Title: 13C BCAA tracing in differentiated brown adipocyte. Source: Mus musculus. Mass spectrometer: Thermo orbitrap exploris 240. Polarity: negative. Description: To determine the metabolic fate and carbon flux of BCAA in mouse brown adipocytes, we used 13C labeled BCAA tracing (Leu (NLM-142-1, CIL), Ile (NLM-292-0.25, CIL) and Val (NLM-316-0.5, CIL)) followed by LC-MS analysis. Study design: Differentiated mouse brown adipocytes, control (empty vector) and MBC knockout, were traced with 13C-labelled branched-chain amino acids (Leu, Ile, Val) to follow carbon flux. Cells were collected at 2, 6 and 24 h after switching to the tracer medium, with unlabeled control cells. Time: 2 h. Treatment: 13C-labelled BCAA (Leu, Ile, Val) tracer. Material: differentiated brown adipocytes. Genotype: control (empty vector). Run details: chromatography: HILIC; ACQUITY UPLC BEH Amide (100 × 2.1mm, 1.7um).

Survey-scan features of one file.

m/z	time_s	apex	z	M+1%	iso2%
172.9579	354	1.8e5	-	-	-
278.9292	354	1.6e5	-	-	-
162.9398	354	1.3e5	-	-	-
252.8925	355	2.6e5	-	-	-
94.9806	355	1.0e5	-	-	-
142.9752	356	9.9e5	1	8	-
235.1816	356	3.7e5	1	14	-
119.0350	356	6.1e5	-	-	-
87.0087	356	5.7e5	-	-	-
119.0170	356	5.6e5	-	-	-
238.0933	356	5.1e5	1	10	-
221.0307	356	4.7e5	-	-	-
337.0545	356	2.0e5	-	-	-
267.0907	356	1.4e5	-	-	-
170.9701	356	1.3e5	-	-	-
236.1657	356	1.0e5	-	-	-
147.0300	356	8.5e4	-	-	-
219.0655	357	9.1e5	-	-	-
336.9712	357	4.8e5	-	-	-
187.0014	357	3.2e5	-	-	-
238.9940	357	1.8e5	-	-	-
314.9803	357	1.3e5	-	-	-
690.8078	357	1.2e5	-	-	-
415.0193	357	8.6e4	-	-	-
396.9792	357	8.4e4	-	-	-
737.7927	357	8.3e4	-	-	-
394.8954	357	7.8e4	-	-	-
265.0749	357	7.5e4	-	-	-
260.9594	357	7.1e4	-	-	-
550.8783	358	9.3e5	1	8	36
744.8533	358	8.3e5	1	19	42
648.8554	358	8.0e5	1	17	39
338.9287	358	7.9e5	-	-	-
452.9014	358	7.8e5	1	13	30
356.9407	358	6.0e5	-	-	-
784.7882	358	5.7e5	1	30	80
588.8344	358	5.7e5	1	15	45
454.9173	358	5.0e5	-	-	-
436.9061	358	4.8e5	-	-	-
882.7653	358	4.0e5	1	38	48
842.8296	358	3.5e5	-	-	-
434.9477	358	3.1e5	1	25	32
552.8943	358	2.9e5	-	-	-
604.8657	358	2.7e5	-	-	-
354.9241	358	2.2e5	-	-	-
438.9040	358	2.0e5	-	-	-
534.8835	358	2.0e5	-	-	-
340.9269	358	2.0e5	-	-	-
114.9803	358	1.9e5	-	-	-
203.0742	358	1.9e5	-	-	-
139.9756	358	1.8e5	-	-	-
240.9522	358	1.7e5	-	-	-
137.9963	358	1.7e5	-	-	-
412.9071	358	1.5e5	-	-	-
532.9250	358	1.5e5	-	-	-
203.0868	358	1.4e5	-	-	-
234.0845	358	1.4e5	-	-	-
212.9574	358	1.4e5	-	-	-
299.0026	358	1.3e5	-	-	-
746.8323	358	1.2e5	-	-	-
412.9568	358	1.2e5	-	-	-
886.7435	358	1.2e5	-	-	-
203.0858	358	1.2e5	-	-	-
835.7656	358	1.1e5	-	-	-
494.9566	358	1.0e5	-	-	-
97.9774	358	9.4e4	-	-	-
132.9465	358	9.4e4	-	-	-
630.9021	358	7.8e4	-	-	-
296.9189	358	7.5e4	-	-	-
258.9642	358	7.2e4	-	-	-
392.8796	359	6.8e5	1	8	34
210.9626	359	2.4e5	-	-	-
159.9652	359	2.1e5	-	-	-
230.0436	359	2.1e5	-	-	-
492.8547	359	1.9e5	-	-	-
235.9737	359	1.8e5	-	-	-
786.7671	359	1.2e5	-	-	-
606.8638	359	1.1e5	-	-	-
132.0667	359	1.1e5	-	-	-
216.0280	359	9.8e4	-	-	-
143.9705	359	9.0e4	-	-	-
738.7815	359	8.4e4	-	-	-
171.0066	359	7.6e4	-	-	-
788.7656	359	7.6e4	-	-	-
294.9031	360	8.4e5	1	5	20
490.8571	360	5.5e5	-	-	-
182.0570	360	4.4e5	-	-	-
158.9701	360	2.9e5	-	-	-
207.0636	360	2.6e5	-	-	-
688.7904	360	1.8e5	1	36	-
172.0727	360	1.2e5	-	-	-
233.0780	360	1.1e5	-	-	-
181.0716	360	8.4e4	-	-	-
173.0568	360	7.6e4	-	-	-
448.8464	361	1.3e5	-	-	-
590.8141	361	1.2e5	-	-	-
546.8235	361	7.1e4	-	-	-
394.8591	362	1.5e5	-	-	-
492.8366	362	1.5e5	-	-	-
432.8150	362	1.4e5	-	-	-
160.9494	362	9.7e4	-	-	-
530.7923	362	9.6e4	-	-	-
136.1075	362	4.9e5	-	-	-
252.8925	362	3.0e5	-	-	-
334.8384	362	2.2e5	-	-	-
236.8612	362	2.2e5	-	-	-
350.8690	362	2.0e5	-	-	-
296.8824	362	9.1e4	-	-	-
254.8907	362	7.1e4	-	-	-
171.0662	363	7.2e4	-	-	-
292.0611	364	4.0e5	1	10	5
162.9398	364	1.6e5	-	-	-
474.8831	364	7.5e4	-	-	-
416.8410	364	7.4e4	-	-	-
227.0674	365	4.0e5	1	10	-
334.8958	365	1.4e5	-	-	-
376.9057	365	1.3e5	-	-	-
278.9292	366	2.4e5	1	6	13
193.0717	366	1.7e5	-	-	-
318.8644	366	1.1e5	-	-	-
220.8872	366	1.0e5	-	-	-
236.9186	367	2.1e5	-	-	-
167.0210	368	1.5e5	-	-	-
515.1026	368	2.5e5	1	23	-
318.9218	368	1.1e5	-	-	-
165.0404	369	6.2e5	-	-	-
360.9317	369	1.2e5	1	9	14
103.0037	371	1.5e5	1	9	10
278.9865	371	8.1e4	-	-	-
320.9972	371	7.2e4	-	-	-
400.9244	372	7.7e4	-	-	-
442.9352	372	7.3e4	-	-	-
120.0294	373	3.5e5	1	9	-
262.9552	373	2.6e5	1	7	9
344.9577	373	1.8e5	-	-	-
360.9891	373	1.1e5	-	-	-
220.9446	373	1.7e5	-	-	-
166.0621	373	1.2e5	-	-	-
193.9860	373	7.0e4	-	-	-
500.6575	373	7.0e4	1	37	-
172.0251	374	2.6e5	-	-	-
302.9478	374	1.5e5	-	-	-
251.0773	374	9.4e4	-	-	-
101.9809	374	8.7e4	-	-	-
384.9504	375	1.2e5	1	9	-
508.9645	375	8.1e4	1	16	-
143.9914	376	2.5e5	-	-	-
305.0233	376	2.4e5	1	10	-
263.0126	376	2.0e5	-	-	-
387.0258	376	1.5e5	-	-	-
204.9706	376	1.4e5	-	-	-
286.9738	376	1.3e5	-	-	-
368.9763	376	1.2e5	-	-	-
426.9611	376	1.2e5	-	-	-
466.9538	376	8.7e4	-	-	-
492.9905	376	8.0e4	-	-	-
427.0185	376	7.6e4	-	-	-
246.9812	377	3.1e5	1	6	-
328.9845	377	2.2e5	-	-	-
345.0151	377	2.0e5	1	8	-
223.0281	377	1.7e5	-	-	-
410.9871	377	1.5e5	1	11	-
450.9797	377	7.3e4	-	-	-
283.0287	377	6.9e4	-	-	-
108.0121	378	3.1e5	-	-	-
190.0154	378	2.4e5	1	18	-
306.0403	378	3.8e5	1	12	-
295.9800	378	1.2e5	-	-	-
328.0223	378	1.0e5	-	-	-
377.9823	378	1.0e5	-	-	-
163.0247	378	1.0e5	-	-	-
101.0244	379	4.0e5	1	6	-
148.0050	379	1.8e5	-	-	-
205.9895	379	9.7e4	-	-	-
292.1040	379	9.4e4	-	-	-
194.9860	379	8.3e4	-	-	-
518.1022	380	8.4e5	1	18	8
281.9778	380	8.3e5	-	-	-
361.1044	380	6.1e5	-	-	-
119.9761	380	5.0e5	-	-	-
286.0604	380	4.9e5	1	9	18
288.0760	380	3.5e5	-	-	-
321.0174	380	3.0e5	-	-	-
124.0074	380	2.9e5	-	-	-
241.0100	380	2.8e5	-	-	-
254.9882	380	2.7e5	-	-	-
272.0188	380	2.7e5	-	-	-
279.0068	380	2.2e5	-	-	-
324.0248	380	2.1e5	-	-	-
122.9758	380	2.0e5	-	-	-
188.0023	380	1.7e5	-	-	-
295.0243	380	1.7e5	-	-	-
230.0081	380	1.4e5	-	-	-
361.0093	380	1.4e5	-	-	-
403.0201	380	1.3e5	-	-	-
154.0622	380	1.2e5	-	-	-
137.9867	380	1.2e5	-	-	-
292.0836	380	1.1e5	-	-	-
153.9816	380	1.1e5	-	-	-
540.0842	380	9.7e4	-	-	-
183.0636	380	9.0e4	-	-	-
282.9773	380	7.9e4	-	-	-
330.0403	380	7.3e4	-	-	-
138.0422	380	7.3e4	-	-	-
165.9710	380	7.3e4	-	-	-
311.0986	381	1.4e5	-	-	-
354.0212	381	1.3e5	-	-	-
312.0113	381	1.2e5	-	-	-
347.0745	381	8.3e4	-	-	-
394.0139	381	8.1e4	-	-	-
311.9540	381	7.8e4	-	-	-
181.0479	381	7.8e4	-	-	-
130.0510	381	7.8e4	-	-	-
118.0510	382	9.0e5	1	4	-
194.9058	382	3.5e5	-	-	-
315.0809	382	2.4e5	-	-	-
235.9536	382	2.1e5	-	-	-
240.0362	382	1.0e5	-	-	-
246.0593	382	1.0e5	-	-	-
278.0006	382	1.0e5	-	-	-
123.9021	382	9.4e4	-	-	-
126.9050	382	8.9e4	-	-	-
133.0143	382	8.8e4	-	-	-
112.0153	382	8.2e4	-	-	-
197.0429	382	7.8e4	-	-	-
172.9579	383	6.1e5	-	-	-
305.0450	383	4.2e5	-	-	-
115.0037	383	2.4e5	-	-	-
327.0465	383	2.0e5	-	-	-
203.0286	383	1.9e5	-	-	-
114.0197	383	1.6e5	-	-	-
262.9552	383	1.5e5	-	-	-
409.0491	383	1.4e5	-	-	-
213.0172	383	1.1e5	-	-	-
220.9446	383	8.5e4	-	-	-
352.9450	383	1.2e5	-	-	-
195.0510	384	8.8e5	-	-	-
286.9738	384	2.8e5	-	-	-
204.9706	384	2.6e5	-	-	-
119.0170	385	8.7e5	-	-	-
143.9914	385	8.4e5	-	-	-
239.0773	385	6.8e5	-	-	-
252.0466	385	4.6e5	-	-	-
237.0616	385	2.6e5	-	-	-
524.9672	385	2.3e5	-	-	-
540.0774	386	9.2e5	-	-	-
586.9745	386	9.0e5	-	-	-
124.0016	386	8.3e5	-	-	-
614.9861	386	6.5e5	-	-	-
334.0499	386	5.7e5	-	-	-
688.9737	386	5.4e5	-	-	-
628.4774	386	3.8e5	-	-	-
721.9599	386	3.1e5	-	-	-
565.9693	386	3.0e5	-	-	-
635.0153	386	2.7e5	-	-	-
860.9959	386	2.5e5	-	-	-
822.9826	386	2.2e5	-	-	-
390.0000	386	2.2e5	-	-	-
815.9435	386	2.0e5	-	-	-
362.9815	386	1.1e5	-	-	-
862.0041	387	9.9e5	-	-	-
791.9820	387	8.9e5	2	63	-
575.4952	387	8.5e5	2	109	-
762.9607	387	8.2e5	-	-	-
553.9882	387	8.2e5	2	34	-
619.0196	387	8.0e5	-	-	-
832.9840	387	8.0e5	-	-	-
844.9643	387	7.9e5	-	-	-
739.5012	387	7.6e5	-	-	-
616.4964	387	7.2e5	-	-	-
594.9900	387	6.6e5	-	-	-
604.0153	387	6.1e5	-	-	-
635.9917	387	6.0e5	-	-	-
171.0275	387	5.8e5	-	-	-
686.5193	387	5.5e5	-	-	-
701.0226	387	5.1e5	-	-	-
885.9660	387	4.3e5	-	-	-
76.2564	387	4.2e5	-	-	-
838.5464	387	4.1e5	-	-	-
803.9628	387	3.8e5	2	55	-
331.0003	387	3.7e5	-	-	-
833.4859	387	3.5e5	-	-	-
769.0230	387	3.0e5	-	-	-
770.9775	387	2.6e5	-	-	-
116.9725	387	2.5e5	-	-	-
413.0025	387	2.3e5	-	-	-
884.9567	387	2.2e5	-	-	-
396.9711	387	1.8e5	-	-	-
657.4981	388	1.0e6	2	128	-
768.5223	388	9.3e5	-	-	-
203.0742	388	8.2e5	-	-	-
553.0117	388	7.8e5	-	-	-
698.4991	388	7.3e5	2	46	-
645.5172	388	5.8e5	-	-	-
696.9894	388	5.7e5	-	-	-
727.5207	388	5.5e5	-	-	-
874.4863	388	4.6e5	-	-	-
203.0870	388	4.2e5	-	-	-
534.4935	388	4.1e5	-	-	-
778.9924	388	3.8e5	-	-	-
512.9867	388	3.5e5	-	-	-
639.9565	388	3.1e5	-	-	-
587.4760	388	3.0e5	-	-	-
73.0004	388	2.9e5	-	-	-
845.4660	388	2.8e5	-	-	-
402.9998	388	2.8e5	-	-	-
642.9814	388	2.7e5	-	-	-
201.0708	388	2.0e5	-	-	-
740.9790	388	2.0e5	-	-	-
557.9530	388	1.9e5	-	-	-
82.0034	388	1.8e5	-	-	-
320.9972	388	1.8e5	-	-	-
155.0327	388	1.6e5	-	-	-
720.9501	388	1.6e5	-	-	-
194.9886	388	1.5e5	-	-	-
127.9965	388	1.2e5	-	-	-
112.0517	388	1.0e5	-	-	-
680.9581	389	8.2e5	-	-	-
545.9729	389	5.5e5	2	33	-
647.9726	389	3.7e5	2	47	-
658.9759	389	2.2e5	-	-	-
802.9534	389	1.9e5	-	-	-
681.4587	389	1.6e5	-	-	-
122.0224	389	7.2e5	-	-	-
532.9829	389	6.7e5	-	-	-
222.0361	389	5.6e5	-	-	-
304.0393	389	5.3e5	-	-	-
450.9797	389	5.2e5	-	-	-
386.0416	389	4.9e5	-	-	-
504.9712	389	4.3e5	-	-	-
598.9548	389	3.9e5	-	-	-
606.9705	389	3.0e5	-	-	-
142.9962	389	2.7e5	-	-	-
155.0017	390	8.4e5	-	-	-
368.9764	390	4.7e5	-	-	-
74.0247	390	4.2e5	-	-	-
292.0164	390	3.3e5	-	-	-
158.0434	390	3.3e5	-	-	-
72.0091	390	3.2e5	-	-	-
388.0212	390	9.4e4	-	-	-
599.4539	390	9.2e4	-	-	-
114.9363	390	8.5e4	-	-	-
262.0285	390	8.0e4	-	-	-
610.9355	390	7.7e4	-	-	-
281.1079	391	5.3e5	1	15	-
516.9517	391	2.4e5	-	-	-
202.0334	391	1.8e5	-	-	-
622.9159	391	1.1e5	-	-	-
100.9856	391	1.0e5	-	-	-
540.9128	391	1.0e5	-	-	-
499.9111	391	7.6e4	-	-	-
475.9502	391	7.4e4	-	-	-
507.9270	391	7.1e4	-	-	-
454.9446	391	7.0e4	-	-	-
204.9706	392	2.9e5	-	-	-
434.9484	392	2.2e5	-	-	-
521.1018	392	1.6e5	1	31	-
220.1191	392	1.3e5	-	-	-
556.9446	392	8.9e4	-	-	-
487.9305	392	6.9e4	-	-	-
286.9738	393	3.1e5	-	-	-
352.9450	393	1.6e5	-	-	-
165.0193	394	6.0e5	1	12	-
286.0604	394	2.3e5	-	-	-
121.0295	394	1.5e5	-	-	-
265.0831	395	2.5e5	-	-	-
150.0421	397	1.1e5	-	-	-
172.9579	398	1.0e6	-	-	-
156.0278	398	3.7e5	-	-	-
292.0163	398	2.6e5	-	-	-
309.0400	398	2.2e5	-	-	-
116.9286	398	2.2e5	-	-	-
94.9806	398	2.0e5	-	-	-
521.1018	398	1.7e5	1	19	-
193.0353	398	1.6e5	-	-	-
154.9474	398	1.6e5	-	-	-
196.9943	398	1.3e5	-	-	-
75.0281	398	1.2e5	-	-	-
123.9021	398	1.2e5	-	-	-
173.9574	398	1.2e5	-	-	-
247.9900	398	1.0e5	-	-	-
232.9247	398	1.0e5	-	-	-
236.9530	398	9.4e4	-	-	-
246.0593	398	8.9e4	-	-	-
114.9363	398	8.0e4	-	-	-
159.0023	398	7.8e4	-	-	-
181.0479	398	7.6e4	-	-	-
194.9059	399	5.5e5	-	-	-
232.9791	399	1.2e5	-	-	-
195.9059	399	9.0e4	-	-	-
398.1777	399	8.1e4	-	-	-
316.0610	399	7.7e4	-	-	-
395.1781	399	6.9e4	-	-	-
145.0139	399	5.8e5	-	-	-
126.9050	399	1.0e5	-	-	-
302.0730	400	2.4e5	1	9	-
131.0462	400	1.4e5	-	-	-
112.9856	401	8.2e5	-	-	-
73.0569	401	2.4e5	-	-	-
179.0381	401	1.3e5	-	-	-
